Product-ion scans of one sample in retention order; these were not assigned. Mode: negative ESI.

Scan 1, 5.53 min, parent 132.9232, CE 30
- 115.920 (100)
- 132.923 (44)
- 100.933 (22)
- 116.920 (3)

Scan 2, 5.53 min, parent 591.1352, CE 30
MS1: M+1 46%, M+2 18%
- 200.858 (100)
- 415.321 (7)
- 201.859 (5)
- 113.024 (4)
- 216.854 (3)
- 573.121 (2)
- 555.112 (1)
- 116.928 (1)
- 545.130 (1)
- 85.030 (1)

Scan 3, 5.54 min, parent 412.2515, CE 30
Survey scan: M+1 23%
- 412.251 (100)
- 118.899 (1)
- 376.129 (1)
- 358.123 (1)
- 119.907 (1)
- 158.093 (1)
- 226.216 (1)

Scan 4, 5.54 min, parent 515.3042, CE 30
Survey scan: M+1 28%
- 515.302 (100)
- 116.928 (17)
- 100.933 (3)
- 393.184 (3)
- 435.195 (3)
- 431.164 (2)
- 417.184 (2)
- 375.173 (1)
- 180.970 (1)
- 222.981 (1)

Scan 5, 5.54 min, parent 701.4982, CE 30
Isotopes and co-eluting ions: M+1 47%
- 311.221 (100)
- 392.288 (52)
- 391.284 (42)
- 292.200 (41)
- 291.196 (38)
- 209.118 (37)
- 310.210 (33)
- 309.206 (33)
- 393.291 (28)
- 210.121 (21)

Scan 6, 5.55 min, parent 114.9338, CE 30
- 114.934 (100)
- 99.926 (4)
- 97.931 (2)

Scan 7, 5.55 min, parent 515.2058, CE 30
- 116.928 (100)
- 100.933 (19)
- 393.184 (18)
- 435.194 (18)
- 417.184 (11)
- 431.162 (10)
- 222.982 (7)
- 375.174 (6)
- 180.971 (6)
- 225.945 (5)

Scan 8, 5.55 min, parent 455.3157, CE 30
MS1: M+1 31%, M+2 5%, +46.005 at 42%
- 455.314 (100)
- 411.327 (1)

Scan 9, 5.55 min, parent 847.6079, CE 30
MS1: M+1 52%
- 455.315 (100)
- 456.319 (6)
- 391.284 (2)

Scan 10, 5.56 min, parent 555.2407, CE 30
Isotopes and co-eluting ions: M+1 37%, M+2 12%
- 555.238 (100)
- 100.933 (16)
- 540.218 (5)
- 537.230 (3)
- 496.227 (2)
- 116.928 (1)
- 519.149 (1)
- 478.216 (1)
- 518.145 (1)

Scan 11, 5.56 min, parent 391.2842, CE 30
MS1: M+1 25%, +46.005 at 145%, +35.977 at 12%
- 391.284 (100)
- 391.179 (1)
- 391.418 (1)

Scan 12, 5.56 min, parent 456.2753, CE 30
- 164.071 (100)
- 411.326 (30)
- 412.334 (25)
- 294.185 (17)

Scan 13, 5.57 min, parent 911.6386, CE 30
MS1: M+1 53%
- 455.314 (100)
- 456.318 (7)

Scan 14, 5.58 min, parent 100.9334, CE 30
- 100.933 (100)
- 99.925 (1)

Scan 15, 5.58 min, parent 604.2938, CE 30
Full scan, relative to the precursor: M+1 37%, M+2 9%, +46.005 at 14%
- 604.293 (100)
- 586.283 (50)
- 100.933 (15)
- 514.254 (13)
- 542.263 (10)
- 524.282 (7)
- 116.928 (7)
- 568.268 (6)
- 515.247 (6)
- 543.252 (5)

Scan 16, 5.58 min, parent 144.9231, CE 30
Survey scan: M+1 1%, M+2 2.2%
- 100.933 (100)
- 144.923 (2)
- 101.934 (2)
- 116.928 (1)

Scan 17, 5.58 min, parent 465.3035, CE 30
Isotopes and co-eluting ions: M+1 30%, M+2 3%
- 465.303 (100)
- 96.960 (7)

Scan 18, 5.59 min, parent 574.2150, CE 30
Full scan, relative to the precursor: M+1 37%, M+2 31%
- 574.214 (100)
- 538.352 (47)
- 119.907 (16)
- 559.192 (3)
- 118.900 (2)
- 505.373 (2)
- 538.252 (2)
- 311.222 (1)
- 164.070 (1)
- 116.928 (1)

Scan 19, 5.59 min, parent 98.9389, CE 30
- 98.939 (100)
- 55.019 (1)
- 71.014 (1)
- 76.940 (1)

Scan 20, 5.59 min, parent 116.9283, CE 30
- 116.928 (100)
- 99.926 (2)

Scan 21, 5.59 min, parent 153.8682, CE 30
- 153.868 (100)

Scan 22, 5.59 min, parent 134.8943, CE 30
- 134.894 (100)
- 117.918 (1)

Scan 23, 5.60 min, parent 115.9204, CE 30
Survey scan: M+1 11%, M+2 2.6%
- 115.920 (100)
- 99.926 (4)

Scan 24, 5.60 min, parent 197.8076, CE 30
- 197.807 (100)
- 162.839 (63)
- 160.842 (24)

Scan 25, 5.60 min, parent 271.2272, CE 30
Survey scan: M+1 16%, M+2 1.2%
- 271.227 (100)
- 225.222 (1)

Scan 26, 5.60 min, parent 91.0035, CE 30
- 44.998 (100)

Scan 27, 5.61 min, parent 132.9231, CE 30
- 115.920 (100)
- 132.923 (42)
- 100.933 (22)
- 116.920 (4)

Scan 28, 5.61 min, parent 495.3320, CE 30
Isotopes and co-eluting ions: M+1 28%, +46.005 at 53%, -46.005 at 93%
- 449.326 (100)
- 96.960 (17)
- 152.996 (12)
- 437.266 (7)
- 477.321 (4)
- 78.959 (4)
- 459.131 (3)
- 477.212 (3)
- 140.010 (3)
- 433.326 (3)

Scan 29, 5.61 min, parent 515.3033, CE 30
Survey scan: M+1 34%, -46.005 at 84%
- 515.302 (100)
- 469.295 (20)
- 116.928 (2)
- 470.298 (1)
- 100.933 (1)

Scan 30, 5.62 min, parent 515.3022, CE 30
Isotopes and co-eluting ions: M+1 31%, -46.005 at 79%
- 515.302 (100)
- 469.295 (28)
- 470.296 (1)
- 116.928 (1)
- 100.933 (1)
- 469.382 (1)
- 471.307 (1)

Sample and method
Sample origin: Mus musculus
Mass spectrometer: Thermo Orbitrap Exploris 120
Study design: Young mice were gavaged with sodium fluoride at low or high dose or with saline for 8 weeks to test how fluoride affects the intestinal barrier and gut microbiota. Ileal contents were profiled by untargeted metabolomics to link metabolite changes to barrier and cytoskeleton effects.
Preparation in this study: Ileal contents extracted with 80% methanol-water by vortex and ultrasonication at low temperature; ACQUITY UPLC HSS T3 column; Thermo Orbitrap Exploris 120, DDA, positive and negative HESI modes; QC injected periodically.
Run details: extract: 80% methanol-water; dose: 24 mg/kg; strain: C57BL/6J; material: ileal contents; treatment: sodium fluoride (gavage); time: 8 weeks
Study: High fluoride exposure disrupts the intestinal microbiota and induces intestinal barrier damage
